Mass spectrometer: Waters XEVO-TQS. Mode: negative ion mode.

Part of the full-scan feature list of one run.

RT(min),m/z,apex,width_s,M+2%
11.39,253.133,1.9e6,21,-
11.39,340.837,1.9e6,26,-
11.39,253.197,1.8e6,21,-
11.39,297.754,1.8e6,40,-
11.39,353.128,1.7e6,24,-
11.39,268.626,1.4e6,21,-
11.44,340.197,3.7e6,116,-
11.44,479.555,3.2e6,76,-
11.44,341.157,2.4e6,32,-
11.44,172.724,2.1e6,26,-
11.44,118.945,1.8e6,34,-
11.44,421.880,1.5e6,21,-
11.44,451.966,1.4e6,26,-
11.48,450.686,6.2e6,142,-
11.48,340.325,4.4e6,84,-
11.48,341.093,3.3e6,21,-
11.48,479.491,3.3e6,116,-
11.48,297.818,2.1e6,58,-
11.48,285.207,2.0e6,34,-
11.53,283.798,8.4e6,253,-
11.53,180.087,3.7e6,45,-
11.53,227.334,2.2e6,24,-
11.53,214.914,1.9e6,50,-
11.53,576.404,1.6e6,34,-
11.57,297.370,6.7e6,169,-
11.57,296.602,6.3e6,92,-
11.57,312.862,3.4e6,166,-
11.57,312.926,2.7e6,187,-
11.57,123.427,2.6e6,24,-
11.57,241.098,2.5e6,92,-
11.57,422.456,2.2e6,16,-
11.57,312.798,2.1e6,63,-
11.57,632.220,2.0e6,32,-
11.57,203.838,2.0e6,37,-
11.57,632.604,1.5e6,21,-
11.61,340.453,3.1e6,121,-
11.61,227.014,2.7e6,113,-
11.61,252.941,2.5e6,32,-
11.61,298.330,2.2e6,26,-
11.61,209.856,2.1e6,21,-
11.61,226.822,2.0e6,42,-
11.66,327.330,3.2e6,40,-
11.66,326.626,3.1e6,155,-
11.66,179.511,2.9e6,121,-
11.66,451.646,2.8e6,126,-
11.66,340.773,2.2e6,45,-
11.66,156.847,1.5e6,40,-
11.70,312.990,3.6e6,153,-
11.70,298.266,2.6e6,42,-
11.70,240.906,2.5e6,24,-
11.70,179.703,2.3e6,116,-
11.74,340.069,4.0e6,190,-
11.74,451.454,4.0e6,182,-
11.74,313.118,2.7e6,116,-
11.74,209.728,2.4e6,29,-
11.74,253.005,2.4e6,79,-
11.74,576.148,2.2e6,37,-
11.74,327.458,1.7e6,21,-
11.79,284.630,4.8e6,74,-
11.79,256.590,3.3e6,192,-
11.79,226.886,3.2e6,40,-
11.79,632.412,2.9e6,108,-
11.79,281.365,2.3e6,134,-
11.79,253.261,2.1e6,21,-
11.83,324.449,3.5e6,40,-
11.83,477.635,3.3e6,150,-
11.83,119.009,3.0e6,195,-
11.83,266.705,2.7e6,111,-
11.83,241.290,2.6e6,42,-
11.83,312.734,2.6e6,66,-
11.83,298.202,2.6e6,24,-
11.83,227.270,2.6e6,40,-
11.83,451.902,2.3e6,32,-
11.83,210.048,2.2e6,40,-
11.83,421.176,2.1e6,45,-
11.83,209.920,2.0e6,24,-
11.83,267.025,2.0e6,29,-
11.88,324.513,8.8e6,163,-
11.88,312.606,2.8e6,87,-
11.88,281.109,2.7e6,211,-
11.88,341.029,2.5e6,74,-
11.88,118.817,2.4e6,47,-
11.88,297.882,2.2e6,53,-
11.92,325.921,5.9e6,121,-
11.92,326.498,3.8e6,47,-
11.92,339.749,3.5e6,55,-
11.92,327.138,3.3e6,97,-
11.92,420.727,2.6e6,40,-
11.92,77.009,1.9e6,37,-
11.96,479.299,3.8e6,148,-
11.96,297.498,3.7e6,142,-
11.96,280.917,2.4e6,18,-
11.96,180.215,2.3e6,87,-
11.96,298.074,2.3e6,21,-
11.96,280.789,2.2e6,53,-
11.96,451.838,1.6e6,18,-
12.01,61.963,7.3e6,184,-
12.01,268.818,2.6e6,74,-
12.01,313.054,2.3e6,21,-
12.01,313.310,2.3e6,58,-
12.01,338.468,2.1e6,24,-
12.01,119.137,1.9e6,26,-
12.05,479.427,4.4e6,76,-
12.05,151.405,2.8e6,174,-
12.05,452.350,2.1e6,21,-
12.05,341.285,2.1e6,53,-
12.05,266.641,1.5e6,45,-
12.10,326.049,6.5e6,148,-
12.10,254.542,5.0e6,153,-
12.10,327.074,3.3e6,158,-
12.10,179.703,3.0e6,18,-
12.10,256.655,2.5e6,34,-
12.10,451.710,2.4e6,42,-
12.10,264.849,1.9e6,42,-
12.14,146.859,5.6e6,29,-
12.14,147.115,3.7e6,92,-
12.14,312.670,2.8e6,166,-
12.14,340.965,2.4e6,21,-
12.14,313.182,2.4e6,53,-
12.14,353.192,2.3e6,32,-
12.14,420.855,2.2e6,34,-
12.14,76.817,2.1e6,13,-
12.14,421.047,1.8e6,13,-
12.14,159.024,1.7e6,18,-
12.14,298.906,1.6e6,24,-
12.18,325.857,6.0e6,71,-
12.18,298.010,2.6e6,45,-
12.18,252.749,1.5e6,18,-
12.23,147.051,3.0e6,124,-
12.23,479.747,1.7e6,26,-
12.27,479.555,2.9e6,42,-
12.27,341.093,2.5e6,40,-
12.27,266.897,2.3e6,13,-
12.27,253.197,2.2e6,55,-
12.27,94.552,2.1e6,24,-
12.32,326.818,3.7e6,16,-
12.32,268.754,2.6e6,105,-
12.32,172.916,1.4e6,21,-
12.36,327.010,3.4e6,134,-
12.36,212.737,2.4e6,32,-
12.36,227.078,2.1e6,21,-
12.36,576.212,2.0e6,42,-
12.40,269.394,1.9e6,21,-
12.40,118.753,1.8e6,34,-
12.40,223.941,1.7e6,32,-
12.45,340.581,3.6e6,53,-
12.45,340.837,3.0e6,45,-
12.45,327.202,2.7e6,184,-
12.45,269.202,2.4e6,119,-
12.45,147.179,2.2e6,18,-
12.45,297.754,2.0e6,26,-
12.45,576.084,2.0e6,16,-
12.49,212.801,2.0e6,58,-
12.49,141.353,1.9e6,18,-
12.54,338.853,1.2e7,295,-
12.54,312.478,3.4e6,221,-
12.54,61.451,3.3e6,198,-
12.54,341.221,3.1e6,37,-
12.54,280.917,3.0e6,53,-
12.54,179.575,2.0e6,21,-
12.54,451.710,1.9e6,13,-
12.54,420.919,1.8e6,16,-
12.54,364.907,1.7e6,18,-
12.54,118.817,1.7e6,26,-
12.58,340.133,4.4e6,163,-
12.58,281.045,3.4e6,171,-
12.58,280.981,2.5e6,61,-
12.58,326.754,2.0e6,32,-
12.62,326.882,3.4e6,153,-
12.62,179.895,2.9e6,124,-
12.62,203.518,1.6e6,16,-
12.62,158.639,1.5e6,11,-
12.62,364.779,1.4e6,21,-
12.67,313.054,2.2e6,40,-
12.67,341.285,2.0e6,21,-
12.67,340.645,1.8e6,29,-
12.71,62.283,3.5e6,113,-
12.71,281.173,3.4e6,42,-
12.71,296.474,2.3e6,42,-
12.71,214.786,1.9e6,16,-
12.71,265.169,1.9e6,24,-
12.75,61.899,7.0e6,126,-
12.75,339.557,6.5e6,87,-
12.75,339.685,4.7e6,13,-
12.75,338.468,2.8e6,29,-
12.75,212.993,1.7e6,11,-
12.75,240.842,1.5e6,18,-
12.80,281.301,2.8e6,124,-
12.80,267.089,2.4e6,37,-
12.80,212.865,2.2e6,63,-
12.80,324.449,2.1e6,29,-
12.80,227.334,1.9e6,34,-
12.80,297.626,1.9e6,26,-
12.80,180.343,1.8e6,18,-
12.80,479.619,1.8e6,32,-
12.80,221.892,1.5e6,21,-
12.84,339.941,3.6e6,219,-
12.84,146.603,3.5e6,66,-
12.84,180.023,3.0e6,92,-
12.84,241.162,2.9e6,55,-
12.84,156.847,2.5e6,61,-
12.84,268.946,2.4e6,74,-
12.84,298.650,1.9e6,18,-
12.84,398.963,1.6e6,24,-
12.89,223.429,4.0e6,16,-
12.89,297.562,3.7e6,26,-
12.89,223.365,2.4e6,32,-
12.89,269.266,2.3e6,74,-
12.89,340.773,2.0e6,21,-
12.89,223.557,1.7e6,16,-
12.93,214.594,2.7e6,24,-
12.93,336.868,1.9e6,29,-
12.97,253.069,3.1e6,95,-
12.97,226.950,2.5e6,66,-
12.97,340.517,2.4e6,66,-
12.97,227.014,2.2e6,21,-
12.97,312.734,2.1e6,26,-
12.97,240.970,1.8e6,24,-
13.02,252.877,3.2e6,61,-
13.02,312.798,2.6e6,53,-
13.02,313.374,2.2e6,21,-
13.02,298.138,2.1e6,50,-
13.02,326.754,2.1e6,29,-
13.02,337.316,1.9e6,26,-
13.02,125.348,1.9e6,24,-
13.02,284.758,1.8e6,18,-
13.06,312.542,3.4e6,182,-
13.06,269.330,2.3e6,26,-
13.06,241.226,2.0e6,32,-
13.06,266.833,1.6e6,18,-
13.11,451.646,2.7e6,37,-
13.11,224.069,2.4e6,18,-
13.11,420.983,2.2e6,21,-
13.11,298.586,2.0e6,32,-
13.11,147.179,1.9e6,34,-
13.11,268.690,1.9e6,42,-
13.15,179.831,2.4e6,47,-
13.15,227.270,2.0e6,21,-
13.15,179.639,1.9e6,21,-
13.15,280.725,1.9e6,45,-
13.15,200.573,1.7e6,13,-
13.19,632.476,1.8e6,37,-
13.24,337.124,2.4e6,26,-
13.24,337.252,2.3e6,32,-
13.24,326.561,2.3e6,42,-
13.24,94.872,2.1e6,21,-
13.28,206.015,2.5e6,26,-
13.28,134.887,2.3e6,18,-
13.28,280.853,2.0e6,21,-
13.28,227.206,2.0e6,24,-
13.28,94.744,1.7e6,37,-
13.28,223.749,1.7e6,16,-
13.28,298.522,1.5e6,16,-
13.33,179.703,2.5e6,24,-
13.33,146.667,2.4e6,92,-
13.33,159.024,1.9e6,21,-
13.33,175.093,1.6e6,18,-
13.37,253.261,2.8e6,42,-
13.37,479.555,2.6e6,29,-
13.37,172.852,2.5e6,21,-
13.37,340.453,2.1e6,40,-
13.41,297.498,3.2e6,18,-
13.41,337.060,2.1e6,76,-
13.41,327.138,2.1e6,24,-
13.41,203.710,2.0e6,32,-
13.41,420.919,1.8e6,18,-
13.46,312.990,3.0e6,18,-
13.46,313.118,2.2e6,45,-
13.50,160.688,3.6e6,21,-
13.50,327.266,2.4e6,13,-
13.50,206.079,2.2e6,34,-
13.55,339.749,3.2e6,34,-
13.55,280.917,2.6e6,32,-
13.55,203.582,2.6e6,26,-
13.55,340.901,2.2e6,18,-
13.55,313.054,2.0e6,37,-
13.59,298.970,3.7e6,111,-
13.59,200.637,3.6e6,84,-
13.59,146.603,3.0e6,42,-
13.59,312.926,2.7e6,21,-
13.59,313.310,2.2e6,26,-
13.59,192.955,2.2e6,47,-
13.59,365.227,2.1e6,24,-
13.59,157.103,2.1e6,29,-
13.59,336.932,2.0e6,37,-
13.59,281.173,1.9e6,32,-
13.59,172.916,1.9e6,34,-
13.59,222.020,1.7e6,18,-
13.63,157.039,2.8e6,37,-
13.63,146.475,2.5e6,24,-
13.63,312.606,2.3e6,37,-
13.68,200.765,3.8e6,55,-
13.68,212.737,2.3e6,40,-
13.68,212.865,2.2e6,18,-
13.68,156.911,2.1e6,32,-
13.68,214.466,1.7e6,18,-
13.72,205.823,2.5e6,21,-
13.72,157.167,2.2e6,37,-
13.72,298.714,2.2e6,47,-
13.72,214.402,2.2e6,26,-
13.72,179.831,2.0e6,24,-
13.76,223.941,2.7e6,76,-
13.76,180.151,2.7e6,40,-
13.76,281.045,2.4e6,55,-
13.76,180.215,2.2e6,58,-
13.76,192.635,2.0e6,21,-
13.76,218.179,1.8e6,29,-
13.81,299.034,3.6e6,61,-
13.81,179.639,3.1e6,37,-
13.81,299.290,3.0e6,29,-
13.81,340.389,2.6e6,47,-
13.81,268.818,2.4e6,13,-
13.85,217.795,2.7e6,18,-
13.85,297.498,2.5e6,50,-
13.85,223.877,2.5e6,32,-
13.85,217.987,2.5e6,26,-
13.85,223.685,2.5e6,21,-
13.85,169.907,1.5e6,42,-
13.90,200.573,3.0e6,42,-
13.90,146.859,3.0e6,37,-
13.90,179.703,2.6e6,26,-
13.90,298.458,2.3e6,18,-
13.90,170.932,2.1e6,18,-
13.90,227.142,2.0e6,21,-
13.94,193.019,3.2e6,26,-
13.94,179.767,2.7e6,61,-
13.94,175.029,2.4e6,32,-
13.94,280.725,2.1e6,21,-
13.94,201.342,1.6e6,37,-
13.98,365.291,2.2e6,21,-
14.03,326.946,2.8e6,61,-
14.03,298.522,2.4e6,63,-
14.03,337.188,2.1e6,29,-
14.03,269.010,2.1e6,29,-
14.03,175.157,2.0e6,21,-
14.03,327.266,1.7e6,24,-
14.03,192.763,1.5e6,40,-
14.07,336.996,3.2e6,40,-
14.07,212.545,2.7e6,32,-
14.07,134.823,2.6e6,50,-
14.07,312.798,2.2e6,47,-
14.07,312.734,2.1e6,16,-
14.07,158.768,1.8e6,16,-
14.12,200.701,3.6e6,87,-
14.12,180.087,3.6e6,137,-
14.12,160.816,2.7e6,32,-
14.12,280.789,2.6e6,13,-
14.12,240.906,2.0e6,32,-
14.16,477.635,2.8e6,74,-
14.16,174.965,2.4e6,87,-
14.16,221.700,2.2e6,53,-
14.16,337.060,1.9e6,24,-
14.20,169.779,2.8e6,24,-
14.20,312.926,2.0e6,42,-
14.20,171.700,1.7e6,16,-
14.25,201.278,3.8e6,111,-
14.25,299.162,2.7e6,45,-
14.25,253.069,2.6e6,16,-
14.25,280.981,2.4e6,45,-
14.25,193.083,2.1e6,34,-
14.25,420.855,2.0e6,21,-
14.25,252.941,1.9e6,45,-
14.25,127.781,1.6e6,16,-
14.29,268.818,3.4e6,21,-
14.29,174.837,2.6e6,74,-
14.29,281.237,1.9e6,76,-
14.34,340.197,3.7e6,58,-
14.34,160.752,2.6e6,34,-
14.38,146.667,2.8e6,66,-
14.38,179.639,2.3e6,21,-
14.38,158.639,2.0e6,29,-
14.38,337.444,1.8e6,21,-
14.42,327.202,2.6e6,16,-
14.42,223.237,2.3e6,32,-
14.42,221.508,2.2e6,18,-
14.42,421.240,2.1e6,24,-
14.47,312.862,2.1e6,32,-
14.47,340.517,2.0e6,24,-
14.51,298.714,3.9e6,26,-
14.51,179.767,2.3e6,37,-
14.51,169.587,2.2e6,13,-
14.51,147.179,2.1e6,34,-
14.56,200.573,2.6e6,26,-
14.56,339.941,2.1e6,26,-
14.56,156.655,1.7e6,26,-
14.60,223.493,3.0e6,34,-
14.60,268.882,2.8e6,18,-
14.60,299.226,2.7e6,40,-
14.60,269.074,2.4e6,26,-
14.60,340.133,2.3e6,63,-
14.60,134.951,2.3e6,37,-
14.60,337.060,1.8e6,21,-
14.64,256.590,3.7e6,50,-
14.64,156.719,1.9e6,16,-
14.69,223.301,3.0e6,21,-
14.69,224.069,2.0e6,21,-
14.69,280.917,1.9e6,11,-
14.69,127.973,1.8e6,24,-
14.73,175.093,2.3e6,26,-
